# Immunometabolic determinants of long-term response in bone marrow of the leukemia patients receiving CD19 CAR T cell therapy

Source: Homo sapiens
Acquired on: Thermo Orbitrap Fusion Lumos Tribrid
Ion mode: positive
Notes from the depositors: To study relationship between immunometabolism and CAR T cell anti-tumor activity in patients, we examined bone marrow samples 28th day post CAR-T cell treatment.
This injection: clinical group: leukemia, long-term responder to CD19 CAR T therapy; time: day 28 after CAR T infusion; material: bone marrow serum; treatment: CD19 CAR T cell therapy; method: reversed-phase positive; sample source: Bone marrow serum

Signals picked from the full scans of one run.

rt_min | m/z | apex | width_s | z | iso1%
6.27 | 879.694 | 1.4e6 | 2 | 2 | 57
6.27 | 703.757 | 1.2e6 | 3 | 1 | 47
6.28 | 384.133 | 3.2e6 | 3 | 1 | 24
6.28 | 344.228 | 3.0e6 | 3 | 1 | 18
6.28 | 327.201 | 1.9e6 | 2 | - | -
6.28 | 140.982 | 1.1e6 | 3 | - | -
6.28 | 143.040 | 1.2e6 | 35 | - | -
6.28 | 126.136 | 1.0e6 | 13 | - | -
6.28 | 573.022 | 8.5e5 | 3 | 2 | 108
6.29 | 197.128 | 2.6e6 | 3 | - | -
6.29 | 539.270 | 2.1e6 | 2 | - | -
6.29 | 573.273 | 1.4e6 | 2 | - | -
6.30 | 113.964 | 1.9e6 | 9 | - | -
6.31 | 508.667 | 3.7e6 | 2 | - | -
6.31 | 508.467 | 2.7e6 | 3 | - | -
6.31 | 508.868 | 2.6e6 | 3 | - | -
6.31 | 635.582 | 1.8e6 | 3 | - | -
6.31 | 635.332 | 1.5e6 | 2 | 2 | 97
6.31 | 509.068 | 1.4e6 | 2 | - | -
6.31 | 362.172 | 1.2e6 | 3 | - | -
6.32 | 358.208 | 8.4e5 | 2 | - | -
6.33 | 138.986 | 1.2e6 | 4 | - | -
6.33 | 263.139 | 9.9e5 | 2 | - | -
6.34 | 538.081 | 5.3e6 | 2 | - | -
6.34 | 537.880 | 4.2e6 | 2 | - | -
6.34 | 538.281 | 3.4e6 | 2 | - | -
6.34 | 632.302 | 3.0e6 | 2 | 2 | 66
6.34 | 672.349 | 2.6e6 | 2 | - | -
6.34 | 538.482 | 2.2e6 | 2 | - | -
6.34 | 672.098 | 1.5e6 | 2 | 2 | 109
6.34 | 538.682 | 1.1e6 | 2 | - | -
6.34 | 512.902 | 1.0e6 | 2 | 3 | 62
6.34 | 672.851 | 9.6e5 | 2 | - | -
6.34 | 145.035 | 9.2e5 | 22 | - | -
6.36 | 506.757 | 3.2e6 | 2 | - | -
6.36 | 506.506 | 2.6e6 | 2 | 2 | 78
6.36 | 248.222 | 1.7e6 | 2 | - | -
6.36 | 675.341 | 1.1e6 | 2 | - | -
6.36 | 125.060 | 8.1e5 | 3 | - | -
6.38 | 180.066 | 4.1e6 | 2 | - | -
6.38 | 128.951 | 1.6e6 | 8 | - | -
6.38 | 118.065 | 1.1e6 | 3 | - | -
6.39 | 178.286 | 4.6e6 | 5 | - | -
6.39 | 539.269 | 3.3e6 | 3 | 2 | 58
6.39 | 231.353 | 1.8e6 | 4 | - | -
6.40 | 940.758 | 3.4e6 | 5 | - | -
6.40 | 239.105 | 3.1e6 | 2 | - | -
6.40 | 104.524 | 2.2e6 | 3 | - | -
6.40 | 104.525 | 2.1e6 | 2 | - | -
6.40 | 235.678 | 1.6e6 | 3 | - | -
6.41 | 238.188 | 1.7e6 | 3 | - | -
6.43 | 318.161 | 1.3e6 | 10 | - | -
6.43 | 141.979 | 9.0e5 | 33 | - | -
6.44 | 287.100 | 2.6e6 | 2 | - | -
6.44 | 130.050 | 1.3e6 | 2 | - | -
6.44 | 130.008 | 1.0e6 | 3 | - | -
6.45 | 252.035 | 4.6e6 | 2 | - | -
6.45 | 489.245 | 2.2e6 | 2 | - | -
6.45 | 160.133 | 2.1e6 | 2 | - | -
6.45 | 488.994 | 1.9e6 | 2 | 2 | 47
6.45 | 405.113 | 1.7e6 | 2 | - | -
6.45 | 651.657 | 1.5e6 | 2 | 3 | 119
6.45 | 608.643 | 1.3e6 | 2 | - | -
6.45 | 138.986 | 1.1e6 | 3 | - | -
6.45 | 402.233 | 1.0e6 | 2 | - | -
6.45 | 146.552 | 1.0e6 | 2 | - | -
6.45 | 251.070 | 9.3e5 | 2 | - | -
6.45 | 140.982 | 8.2e5 | 4 | - | -
6.46 | 364.157 | 8.5e5 | 8 | - | -
6.47 | 114.091 | 8.5e5 | 5 | - | -
6.47 | 332.872 | 8.2e5 | 2 | - | -
6.49 | 749.382 | 2.2e6 | 2 | 1 | 44
6.49 | 130.008 | 1.0e6 | 3 | - | -
6.50 | 539.558 | 2.2e6 | 2 | 3 | 68
6.50 | 819.823 | 8.7e5 | 2 | 2 | 70
6.51 | 840.759 | 8.3e5 | 2 | 3 | 144
6.52 | 432.280 | 4.2e6 | 2 | 1 | 19
6.52 | 267.180 | 1.0e6 | 4 | - | -
6.52 | 415.254 | 9.5e5 | 2 | - | -
6.52 | 289.162 | 8.9e5 | 5 | - | -
6.53 | 202.217 | 3.3e6 | 4 | 1 | 13
6.53 | 113.964 | 2.1e6 | 5 | - | -
6.53 | 215.125 | 1.5e6 | 5 | 1 | 12
6.53 | 125.986 | 1.5e6 | 5 | - | -
6.53 | 515.879 | 8.8e5 | 2 | 3 | 75
6.54 | 130.008 | 1.1e6 | 5 | - | -
6.55 | 988.499 | 2.1e6 | 3 | 2 | 77
6.55 | 430.092 | 1.9e6 | 3 | 1 | 19
6.55 | 279.170 | 1.9e6 | 2 | - | -
6.55 | 200.201 | 1.4e6 | 4 | 1 | 18
6.55 | 254.059 | 1.3e6 | 3 | - | -
6.55 | 988.248 | 1.2e6 | 2 | 2 | 178
6.55 | 712.015 | 1.1e6 | 2 | - | -
6.55 | 711.847 | 9.0e5 | 2 | 2 | 58
6.56 | 539.274 | 1.3e6 | 4 | - | -
6.56 | 539.024 | 1.1e6 | 2 | 2 | 76
6.56 | 446.260 | 8.4e5 | 2 | - | -
6.58 | 702.845 | 5.6e6 | 2 | - | -
6.58 | 843.012 | 5.4e6 | 2 | - | -
6.58 | 842.812 | 5.3e6 | 2 | 1 | 6
